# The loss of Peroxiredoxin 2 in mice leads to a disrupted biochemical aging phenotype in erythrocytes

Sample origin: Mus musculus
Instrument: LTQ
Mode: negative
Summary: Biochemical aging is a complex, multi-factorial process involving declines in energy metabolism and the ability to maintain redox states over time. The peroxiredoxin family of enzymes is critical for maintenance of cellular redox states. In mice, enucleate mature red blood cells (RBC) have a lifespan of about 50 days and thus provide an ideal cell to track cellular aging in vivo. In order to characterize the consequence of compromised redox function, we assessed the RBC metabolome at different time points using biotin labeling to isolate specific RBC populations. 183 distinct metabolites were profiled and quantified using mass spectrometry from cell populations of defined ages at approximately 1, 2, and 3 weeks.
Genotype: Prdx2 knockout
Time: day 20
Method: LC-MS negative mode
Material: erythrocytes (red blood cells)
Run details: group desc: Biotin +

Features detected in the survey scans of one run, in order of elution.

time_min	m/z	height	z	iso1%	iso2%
5.47	631.2	3.8e3	-	-	-
5.47	458.4	3.8e3	-	-	-
5.47	230.2	1.3e4	-	-	-
5.47	622.8	1.1e4	-	-	-
5.47	691.7	1.0e4	-	-	-
5.47	382.5	9.4e3	-	-	-
5.47	418.4	9.4e3	-	-	-
5.47	639.4	9.1e3	-	-	-
5.47	358.9	8.4e3	-	-	-
5.47	652.3	8.1e3	-	-	-
5.47	550.7	7.2e3	-	-	-
5.47	908.7	7.1e3	-	-	-
5.47	549.2	6.1e3	-	-	-
5.47	896.6	5.2e3	-	-	-
5.47	529.3	4.5e3	-	-	-
5.47	452.4	4.4e3	-	-	-
5.47	614.6	4.1e3	-	-	-
5.47	527.5	3.4e3	-	-	-
5.48	659.6	1.5e4	-	-	-
5.48	701.7	1.3e4	-	-	-
5.48	666.5	1.2e4	-	-	-
5.48	836.6	1.2e4	-	-	-
5.48	495.4	1.2e4	-	-	-
5.48	448.5	1.1e4	-	-	-
5.48	275.2	8.9e3	-	-	-
5.48	663.2	8.5e3	-	-	-
5.48	600.7	8.5e3	-	-	-
5.48	595.5	7.6e3	-	-	-
5.48	543.4	7.3e3	-	-	-
5.48	484.6	7.2e3	-	-	-
5.48	652.7	7.2e3	-	-	-
5.48	902.9	5.9e3	-	-	-
5.48	818.3	1.6e4	-	-	-
5.48	792.5	1.4e4	-	-	-
5.48	587.0	1.4e4	-	-	-
5.48	811.5	1.1e4	-	-	-
5.48	201.2	1.1e4	-	-	-
5.48	773.6	1.1e4	-	-	-
5.48	731.6	8.1e3	-	-	-
5.48	470.0	7.6e3	-	-	-
5.48	487.3	7.3e3	-	-	-
5.48	737.4	6.5e3	-	-	-
5.48	322.7	6.5e3	-	-	-
5.48	723.0	5.2e3	-	-	-
5.48	603.5	5.0e3	-	-	-
5.48	265.3	4.8e3	-	-	-
5.48	362.2	4.1e3	-	-	-
5.49	109.1	1.4e4	-	-	-
5.49	310.4	1.4e4	-	-	-
5.49	894.3	1.3e4	-	-	-
5.49	537.0	1.2e4	-	-	-
5.49	696.5	1.2e4	-	-	-
5.49	601.2	1.1e4	-	-	-
5.49	423.9	9.2e3	-	-	-
5.49	872.4	8.6e3	-	-	-
5.49	862.9	7.7e3	-	-	-
5.50	439.3	1.6e4	-	-	-
5.50	244.2	1.3e4	-	-	-
5.50	197.3	1.2e4	-	-	-
5.50	422.6	9.4e3	-	-	-
5.50	680.3	8.8e3	-	-	-
5.50	591.5	6.9e3	-	-	-
5.50	822.4	6.8e3	-	-	-
5.50	895.6	6.6e3	-	-	-
5.50	724.1	6.4e3	-	-	-
5.50	389.3	6.3e3	-	-	-
5.50	672.4	5.8e3	-	-	-
5.50	710.5	5.3e3	-	-	-
5.50	702.3	4.4e3	-	-	-
5.50	642.6	3.2e3	-	-	-
5.51	692.4	1.2e4	-	-	-
5.51	762.6	1.1e4	1	77	-
5.51	661.7	9.4e3	-	-	-
5.51	870.2	8.9e3	-	-	-
5.51	478.4	7.7e3	-	-	-
5.51	369.4	6.6e3	-	-	-
5.51	432.6	6.4e3	-	-	-
5.51	370.7	5.7e3	-	-	-
5.51	597.3	4.3e3	-	-	-
5.51	689.3	3.3e3	-	-	-
5.51	231.2	1.2e4	-	-	-
5.51	693.8	1.2e4	-	-	-
5.51	632.9	1.2e4	-	-	-
5.51	316.5	1.1e4	-	-	-
5.51	438.4	9.7e3	-	-	-
5.51	433.5	8.7e3	-	-	-
5.51	210.2	7.4e3	-	-	-
5.51	493.4	7.0e3	-	-	-
5.51	182.1	6.4e3	-	-	-
5.51	727.1	6.4e3	-	-	-
5.51	140.2	5.8e3	-	-	-
5.51	196.2	5.6e3	-	-	-
5.51	619.7	5.6e3	-	-	-
5.51	545.3	4.4e3	-	-	-
5.51	224.1	4.3e3	-	-	-
5.51	290.3	4.1e3	-	-	-
5.51	497.8	4.1e3	-	-	-
5.51	452.2	3.9e3	-	-	-
5.52	419.3	1.6e4	-	-	-
5.52	310.8	1.3e4	-	-	-
5.52	678.8	1.2e4	-	-	-
5.52	245.2	1.0e4	-	-	-
5.52	314.8	9.1e3	-	-	-
5.52	391.2	8.1e3	-	-	-
5.52	651.7	7.2e3	-	-	-
5.52	668.3	7.0e3	-	-	-
5.52	930.1	6.5e3	1	57	-
5.52	494.4	6.5e3	-	-	-
5.52	695.4	6.2e3	-	-	-
5.52	539.5	5.3e3	-	-	-
5.52	385.5	4.9e3	-	-	-
5.52	483.5	4.2e3	-	-	-
5.53	843.6	1.0e4	-	-	-
5.53	871.1	9.2e3	-	-	-
5.53	677.4	7.9e3	-	-	-
5.53	413.3	7.8e3	-	-	-
5.53	425.4	7.8e3	-	-	-
5.53	774.8	7.2e3	-	-	-
5.53	264.3	7.2e3	-	-	-
5.53	384.5	6.3e3	-	-	-
5.53	217.2	6.1e3	-	-	-
5.53	494.8	5.0e3	-	-	-
5.53	202.2	4.0e3	-	-	-
5.53	806.1	1.3e4	-	-	-
5.53	366.3	7.7e3	-	-	-
5.53	595.3	7.0e3	-	-	-
5.53	442.7	6.6e3	-	-	-
5.53	537.9	5.9e3	-	-	-
5.53	901.6	5.6e3	-	-	-
5.53	556.3	3.8e3	-	-	-
5.54	461.4	1.3e4	-	-	-
5.54	610.6	9.4e3	-	-	-
5.54	393.2	9.1e3	-	-	-
5.54	226.3	7.6e3	-	-	-
5.54	607.1	6.2e3	-	-	-
5.54	694.7	6.0e3	-	-	-
5.54	174.1	5.6e3	-	-	-
5.54	687.3	3.2e3	-	-	-
5.54	392.6	1.5e4	-	-	-
5.54	348.4	1.5e4	-	-	-
5.54	788.8	1.0e4	-	-	-
5.54	903.4	9.2e3	-	-	-
5.54	665.9	8.7e3	-	-	-
5.54	509.1	5.2e3	-	-	-
5.54	837.8	4.9e3	-	-	-
5.54	735.5	3.6e3	-	-	-
5.54	764.6	3.5e3	-	-	-
5.55	881.6	1.2e4	-	-	-
5.55	679.3	9.7e3	-	-	-
5.55	794.5	7.6e3	-	-	-
5.55	194.2	6.3e3	-	-	-
5.55	193.2	5.6e3	-	-	-
5.55	495.5	5.1e3	-	-	-
5.55	910.1	4.9e3	-	-	-
5.55	499.4	3.6e3	-	-	-
5.56	840.0	1.6e4	-	-	-
5.56	883.1	1.4e4	-	-	-
5.56	426.9	1.2e4	-	-	-
5.56	646.7	1.0e4	-	-	-
5.56	162.2	1.0e4	-	-	-
5.56	479.4	7.1e3	-	-	-
5.56	192.1	6.9e3	-	-	-
5.56	357.4	6.3e3	-	-	-
5.56	385.2	6.1e3	-	-	-
5.56	455.4	6.0e3	-	-	-
5.56	707.2	5.4e3	-	-	-
5.56	689.6	4.1e3	-	-	-
5.56	307.3	1.5e4	-	-	-
5.56	212.1	1.1e4	-	-	-
5.56	680.5	9.3e3	1	56	-
5.56	324.3	7.6e3	-	-	-
5.56	611.5	6.8e3	-	-	-
5.56	128.2	5.6e3	-	-	-
5.56	732.8	5.3e3	-	-	-
5.56	716.0	5.0e3	-	-	-
5.57	761.6	1.5e4	-	-	-
5.57	208.2	1.4e4	-	-	-
5.57	296.4	9.8e3	-	-	-
5.57	371.3	9.0e3	-	-	-
5.57	618.6	7.3e3	-	-	-
5.57	480.5	6.0e3	-	-	-
5.57	393.9	5.8e3	-	-	-
5.57	865.9	5.3e3	-	-	-
5.57	688.4	4.6e3	-	-	-
5.57	428.8	3.4e3	-	-	-
5.58	695.2	9.9e3	-	-	-
5.58	520.5	9.2e3	-	-	-
5.58	370.4	7.8e3	-	-	-
5.58	418.5	6.0e3	-	-	-
5.58	654.1	5.2e3	-	-	-
5.58	482.5	5.2e3	-	-	-
5.58	507.7	5.0e3	-	-	-
5.58	400.1	8.9e3	-	-	-
5.58	812.6	7.9e3	-	-	-
5.58	679.6	6.6e3	-	-	-
5.58	421.4	6.0e3	-	-	-
5.58	216.4	4.3e3	-	-	-
5.59	441.4	1.5e4	-	-	-
5.59	644.6	1.2e4	-	-	-
5.59	828.4	1.2e4	-	-	-
